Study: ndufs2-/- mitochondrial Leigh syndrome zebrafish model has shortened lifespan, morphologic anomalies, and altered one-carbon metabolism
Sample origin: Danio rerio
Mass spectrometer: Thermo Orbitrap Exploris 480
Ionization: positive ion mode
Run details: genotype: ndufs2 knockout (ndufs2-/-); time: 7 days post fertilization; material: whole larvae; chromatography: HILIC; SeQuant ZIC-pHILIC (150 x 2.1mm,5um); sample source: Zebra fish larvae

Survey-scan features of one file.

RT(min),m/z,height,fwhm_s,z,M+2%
7.83,176.103,3.1e6,9,1,-
7.85,104.107,1.6e8,6,-,-
7.85,177.124,2.0e7,6,-,-
7.85,169.059,3.6e6,10,1,-
7.88,104.071,7.8e7,7,1,-
7.88,177.124,2.9e7,7,1,1
7.88,87.044,1.3e7,7,1,-
7.88,133.061,7.6e6,4,1,-
7.90,104.071,6.8e7,6,1,1
7.93,104.107,1.9e8,4,1,-
7.93,177.124,4.1e7,7,1,1
7.93,133.061,1.6e7,6,1,-
7.93,118.061,4.9e6,4,1,-
7.95,104.107,2.2e8,10,1,-
7.95,104.071,5.6e7,6,1,-
7.95,118.086,9.0e6,20,1,-
7.95,148.134,3.1e6,39,1,-
7.97,122.081,4.5e7,9,-,-
7.97,132.077,3.0e7,9,-,-
7.97,261.109,1.9e7,10,1,1
7.97,202.065,1.7e7,11,1,5
7.97,118.061,9.5e6,6,1,-
7.97,330.074,5.0e6,4,1,8
7.97,348.071,3.8e6,4,-,-
7.97,401.107,3.1e6,10,1,10
8.00,104.107,1.6e8,6,1,-
8.00,106.050,6.0e6,4,-,-
8.00,200.049,2.4e6,11,1,4
8.02,666.133,1.2e7,11,1,5
8.02,212.096,2.6e6,20,-,-
8.04,308.092,6.9e7,10,1,4
8.04,156.077,3.5e7,19,1,-
8.04,148.061,1.6e7,4,-,-
8.04,184.074,1.4e7,4,-,-
8.04,175.072,1.3e7,4,-,-
8.04,330.074,9.1e6,9,1,4
8.04,348.071,7.3e6,9,1,-
8.04,346.048,5.1e6,13,1,6
8.04,198.088,3.8e6,14,-,-
8.07,105.111,6.6e6,11,-,-
8.07,303.131,2.1e6,7,1,-
8.07,102.055,2.1e6,4,-,-
8.09,106.050,3.4e7,9,1,-
8.09,216.064,8.4e6,9,1,2
8.12,130.050,3.3e7,7,-,-
8.12,106.050,2.7e7,6,1,-
8.12,120.066,2.5e6,16,-,-
8.14,184.074,1.9e8,9,1,1
8.14,122.081,3.1e7,7,-,-
8.14,102.055,1.3e7,6,1,-
8.14,105.111,6.2e6,6,-,-
8.14,114.066,6.2e6,7,-,-
8.14,216.064,5.4e6,10,1,3
8.14,159.077,3.7e6,6,1,-
8.14,222.030,3.3e6,4,1,13
8.16,175.072,4.0e7,9,1,1
8.16,84.045,2.1e7,9,1,-
8.16,176.103,8.5e6,9,1,-
8.19,148.061,3.9e8,6,1,1
8.19,130.050,5.2e7,10,1,1
8.19,149.064,2.2e7,9,1,-
8.19,147.077,1.4e7,9,1,-
8.19,206.056,7.5e6,10,1,-
8.19,262.051,5.9e6,17,1,-
8.21,148.061,2.9e8,9,1,1
8.21,84.045,2.1e7,10,1,-
8.21,159.077,3.3e6,4,1,-
8.23,104.107,1.3e8,18,-,-
8.23,130.050,5.5e7,9,1,1
8.23,367.140,2.0e7,11,1,1
8.23,162.076,1.6e7,10,1,-
8.23,118.086,6.6e6,63,-,-
8.23,90.055,5.0e6,48,-,-
8.26,184.074,2.0e8,14,-,-
8.26,156.077,1.7e7,14,1,-
8.26,134.045,9.7e6,4,1,3
8.26,315.167,4.2e6,10,1,-
8.28,177.062,1.2e7,4,-,-
8.31,199.044,1.5e7,11,-,-
8.31,198.088,3.9e6,18,-,-
8.33,177.062,3.8e7,10,1,1
8.33,122.081,3.0e7,16,-,-
8.33,489.116,1.0e7,6,1,2
8.35,134.045,1.8e7,7,1,1
8.35,134.056,3.3e6,10,-,-
8.38,148.061,2.7e7,10,-,-
8.38,199.044,2.0e7,9,1,1
8.38,215.018,8.7e6,13,1,6
8.38,231.098,2.1e6,11,1,-
8.40,276.120,3.3e6,9,1,-
8.40,132.102,2.7e6,78,-,-
8.42,315.081,2.6e6,9,1,-
8.45,148.061,2.2e7,9,-,-
8.45,156.077,1.0e7,6,-,-
8.49,156.077,1.1e7,11,-,-
8.52,122.081,2.7e7,9,-,-
8.52,104.107,2.2e7,13,-,-
8.52,299.122,6.7e6,10,1,-
8.52,142.027,6.5e6,4,-,-
8.52,315.096,3.4e6,9,1,-
8.57,277.140,1.3e8,10,1,1
8.57,278.143,1.6e7,10,1,1
8.57,259.129,4.9e6,7,1,-
8.59,142.027,2.7e7,9,1,1
8.59,212.043,1.3e7,6,-,-
8.59,399.145,5.3e6,9,1,4
8.61,283.046,4.4e6,7,-,-
8.61,173.021,2.7e6,7,-,-
8.64,961.828,2.5e6,26,-,-
8.64,106.086,2.4e6,13,-,-
8.66,212.043,3.8e8,6,-,-
8.66,184.074,6.3e7,6,-,-
8.66,142.027,2.7e7,7,1,1
8.66,114.066,1.4e7,20,-,-
8.66,353.063,1.2e7,10,1,-
8.66,132.077,1.2e7,19,-,-
8.68,423.080,9.4e7,4,1,2
8.68,634.116,2.0e7,4,1,4
8.68,1049.176,5.6e6,14,-,-
8.68,564.099,3.4e6,10,1,-
8.68,775.135,2.9e6,9,1,-
8.71,212.043,6.6e8,7,1,1
8.71,845.152,1.3e7,7,1,4
8.71,1056.189,4.3e6,7,1,-
8.71,195.017,4.1e6,11,-,-
8.71,1153.993,3.9e6,11,-,-
8.71,424.077,2.3e6,9,-,-
8.73,423.080,1.3e8,6,1,2
8.73,213.041,7.2e6,11,1,-
8.73,1049.632,5.2e6,14,-,-
8.73,1154.394,4.7e6,16,-,-
8.73,1049.085,4.0e6,17,1,-
8.73,234.026,3.7e6,16,-,-
8.73,1049.723,3.4e6,17,-,-
8.73,445.062,2.6e6,13,-,-
8.73,1049.814,2.4e6,17,-,-
8.73,961.745,2.2e6,10,3,-
8.76,212.043,7.2e8,11,1,1
8.76,213.047,2.9e7,7,1,1
8.76,1049.358,7.8e6,16,-,-
8.76,1049.267,6.9e6,16,-,-
8.76,194.033,3.5e6,10,-,-
8.76,216.015,3.2e6,16,-,-
8.76,270.097,2.4e6,10,-,-
8.76,1154.694,2.1e6,16,-,-
8.78,114.066,2.7e7,7,1,-
8.78,1049.449,7.6e6,17,-,-
8.78,608.090,6.4e6,7,1,4
8.78,1049.541,6.3e6,16,-,-
8.78,962.163,5.4e6,17,-,-
8.78,1154.294,4.8e6,17,-,-
8.78,1154.194,4.7e6,17,1,-
8.78,1154.093,4.1e6,17,2,-
8.78,961.912,4.0e6,17,3,-
8.78,1154.494,3.4e6,13,-,-
8.78,819.126,3.1e6,10,1,11
8.78,263.124,2.9e6,10,1,-
8.78,1049.905,2.0e6,13,-,-
8.80,223.075,1.3e7,6,1,5
8.80,324.060,2.9e6,10,1,-
8.83,122.081,2.1e7,4,-,-
8.83,204.087,3.5e6,14,1,-
8.83,186.077,2.1e6,13,-,-
8.85,114.066,2.5e7,10,1,-
8.95,122.081,1.8e7,10,-,-
8.95,293.099,1.1e7,14,1,-
8.95,428.038,3.1e6,11,1,-
8.97,1031.715,2.2e6,37,-,-
9.07,294.076,4.0e6,10,1,4
9.11,212.044,1.6e7,10,-,-
9.11,1134.886,2.2e6,46,-,-
9.14,184.074,4.5e6,4,-,-
9.16,219.006,3.3e6,6,1,-
9.18,132.077,6.2e6,4,1,-
9.18,243.027,3.2e6,10,1,-
9.18,198.088,2.1e6,52,-,-
9.26,122.081,1.7e7,4,-,-
9.26,132.077,6.0e6,9,-,-
9.28,122.081,1.4e7,7,-,-
9.28,114.066,1.1e7,33,-,-
9.28,205.155,2.6e6,16,1,-
9.28,427.096,2.4e6,11,1,8
9.33,122.081,1.7e7,14,-,-
9.38,118.087,5.1e6,29,-,-
9.38,508.004,2.3e6,4,-,-
9.40,405.010,9.8e6,11,1,2
9.40,184.074,4.5e6,19,-,-
9.40,584.090,2.9e6,7,1,4
9.42,132.077,5.9e6,23,-,-
9.47,225.016,3.3e6,7,1,-
9.49,509.006,1.6e7,10,-,-
9.49,790.004,2.5e6,7,1,12
9.52,122.081,1.1e7,10,-,-
9.52,627.950,3.6e6,17,1,11
9.54,589.011,2.2e7,14,1,14
9.54,1036.971,1.9e7,13,1,13
9.54,1015.001,1.4e7,13,1,8
9.54,183.062,5.7e6,10,1,17
9.54,509.001,3.3e6,9,-,-
9.57,508.004,2.0e8,17,1,2
9.57,529.973,8.4e7,14,1,14
9.57,571.000,3.2e7,14,1,14
9.57,212.096,6.1e6,7,1,4
9.57,586.978,4.1e6,13,1,2
9.57,181.029,3.2e6,17,1,-
9.59,165.051,5.0e6,17,1,15
9.59,1058.939,3.4e6,12,1,37
9.62,551.956,2.5e6,20,-,-
9.64,136.062,3.8e6,17,-,-
9.69,529.986,3.8e6,24,-,-
9.73,212.096,6.9e6,20,-,-
9.73,132.077,5.1e6,11,-,-
9.73,293.099,3.0e6,10,-,-
9.76,114.066,7.4e6,10,-,-
9.76,252.054,3.0e6,10,1,4
9.78,744.084,3.4e6,13,1,5
9.81,480.141,7.7e6,10,1,4
9.81,114.066,6.3e6,10,-,-
9.83,613.160,4.1e7,11,1,9
9.83,118.086,4.5e6,11,-,-
9.85,122.081,1.7e7,6,-,-
9.85,635.142,2.4e6,13,1,10
9.88,114.066,8.4e6,23,-,-
9.92,122.081,1.6e7,10,-,-
9.92,114.066,5.9e6,6,-,-
9.92,156.077,3.1e6,17,1,-
9.95,122.081,1.4e7,6,-,-
10.04,122.081,1.4e7,24,-,-
10.04,114.066,5.7e6,7,-,-
10.07,118.087,4.6e6,14,-,-
10.09,206.152,3.4e6,7,1,-
10.12,293.099,4.9e6,12,-,-
10.14,212.096,2.8e6,12,-,-
10.21,212.096,2.9e6,32,-,-
10.24,206.152,9.9e6,6,1,-
10.26,114.066,5.4e6,7,-,-
10.33,206.152,1.3e7,6,2,-
10.33,293.099,6.3e6,13,1,1
10.33,132.077,2.9e6,12,-,-
10.38,206.152,1.2e7,9,2,-
10.40,114.066,7.0e6,13,-,-
10.40,118.087,4.4e6,13,-,-
10.43,122.081,1.3e7,13,-,-
10.43,484.977,1.3e7,13,1,3
10.43,502.003,3.8e6,9,1,4
10.43,547.973,3.1e6,10,1,13
10.43,506.946,2.2e6,13,1,13
10.45,132.077,2.3e6,23,-,-
10.48,114.066,5.9e6,10,-,-
10.60,122.081,1.3e7,14,-,-
10.62,483.993,7.1e6,13,1,2
10.64,122.081,1.2e7,6,-,-
10.74,122.081,1.1e7,9,-,-
10.74,118.086,4.5e6,14,-,-
10.81,203.151,4.1e6,6,-,-
10.91,118.087,4.3e6,10,-,-
10.98,203.151,1.1e7,12,1,1
11.00,523.999,1.2e7,6,-,-
11.08,563.979,3.7e6,13,1,11
11.10,523.999,1.7e7,6,1,2
11.10,114.066,6.1e6,7,-,-
11.15,122.081,1.1e7,9,-,-
11.15,203.151,6.3e6,4,-,-
11.19,122.081,1.1e7,11,-,-
11.22,203.151,4.2e6,10,-,-
11.22,189.160,2.6e6,6,-,-
11.24,118.086,3.8e6,10,-,-
11.27,189.160,7.0e6,4,-,-
11.29,179.129,3.3e6,7,-,-
11.31,118.087,3.8e6,6,-,-
11.31,369.250,2.1e6,20,1,-
11.34,189.160,9.7e6,13,1,-
11.34,405.010,2.3e6,13,1,3
11.41,122.081,9.2e6,16,-,-
11.43,357.250,2.5e7,20,1,1
11.43,179.129,4.5e6,13,2,-
11.46,114.066,6.0e6,6,-,-
11.48,118.086,4.6e6,10,-,-
11.50,122.081,8.6e6,10,-,-
11.62,122.081,7.4e6,7,-,-
11.62,114.066,4.7e6,10,-,-
11.62,133.097,2.4e6,20,1,-
11.67,114.066,6.0e6,6,-,-
11.67,118.086,3.9e6,13,-,-
11.72,122.081,6.7e6,7,-,-
11.82,122.081,7.5e6,11,-,-
12.01,118.087,4.6e6,23,-,-
12.05,122.081,7.3e6,9,-,-
12.05,114.066,4.5e6,7,-,-
12.05,118.087,3.6e6,11,-,-
12.15,122.081,8.0e6,9,-,-
12.15,114.066,4.8e6,9,-,-
12.27,122.081,1.4e7,6,-,-
12.29,114.066,5.7e6,16,-,-
12.29,212.096,4.5e6,13,-,-
12.34,322.078,7.5e7,11,1,2
12.34,360.034,2.7e7,14,1,7
12.34,665.130,1.5e7,11,1,5
12.34,323.081,9.3e6,13,1,2
12.34,304.067,8.3e6,13,1,2
12.34,276.072,3.5e6,13,1,-
12.34,212.056,3.4e6,13,1,-
12.37,344.060,5.7e7,13,1,2
12.37,194.045,3.5e6,13,1,-
12.37,258.061,2.1e6,13,1,-
12.41,255.098,2.6e6,27,1,-
12.41,246.182,2.5e6,23,1,-
12.44,122.081,1.5e7,23,-,-
12.44,147.113,4.8e6,4,-,-
12.49,130.087,4.0e6,6,-,-
12.51,118.087,3.9e6,6,-,-
12.56,147.113,6.7e7,7,1,-
12.56,130.087,2.4e7,6,-,-
12.58,147.113,1.1e8,6,1,-
12.63,114.066,5.5e6,7,-,-
12.65,358.202,2.5e6,17,1,3
12.65,131.090,2.2e6,16,1,-
12.68,147.113,1.5e8,11,1,-
12.68,130.087,3.6e7,7,1,-
12.68,212.096,1.5e7,14,1,4
12.68,148.116,1.0e7,11,1,-
12.68,84.081,9.5e6,11,1,-
12.68,129.103,2.1e6,14,-,-
12.70,114.066,5.9e6,9,-,-
12.72,130.087,2.8e7,6,1,-
12.72,118.087,4.5e6,14,-,-
12.77,147.113,8.1e7,6,1,-
12.77,122.081,8.2e6,11,-,-
12.84,175.119,2.0e6,6,-,-
12.87,114.066,5.4e6,9,-,-
12.87,118.087,5.0e6,16,-,-
13.01,175.119,3.7e7,4,1,-
13.04,114.066,4.8e6,6,-,-
13.06,175.119,4.1e7,4,1,-
13.06,122.081,7.4e6,7,-,-
13.15,118.087,4.6e6,7,-,-
13.15,114.066,4.6e6,10,-,-
13.18,176.123,4.2e6,11,1,-
13.20,175.119,6.3e7,14,1,1
13.27,118.087,4.3e6,9,-,-
13.30,176.123,3.2e6,10,-,-
13.32,122.082,7.4e6,9,-,-
13.42,114.066,4.9e6,67,-,-
13.49,122.081,7.7e6,13,-,-
13.56,118.086,4.3e6,23,-,-
13.73,122.081,7.5e6,9,-,-
13.78,122.081,6.4e6,6,-,-
13.78,175.119,2.8e6,16,-,-
13.82,122.081,7.7e6,12,-,-
13.99,118.086,4.4e6,22,-,-
14.30,118.086,4.4e6,11,-,-
14.40,122.081,6.7e6,12,-,-
14.42,114.066,4.1e6,12,-,-
14.45,114.066,4.1e6,17,-,-
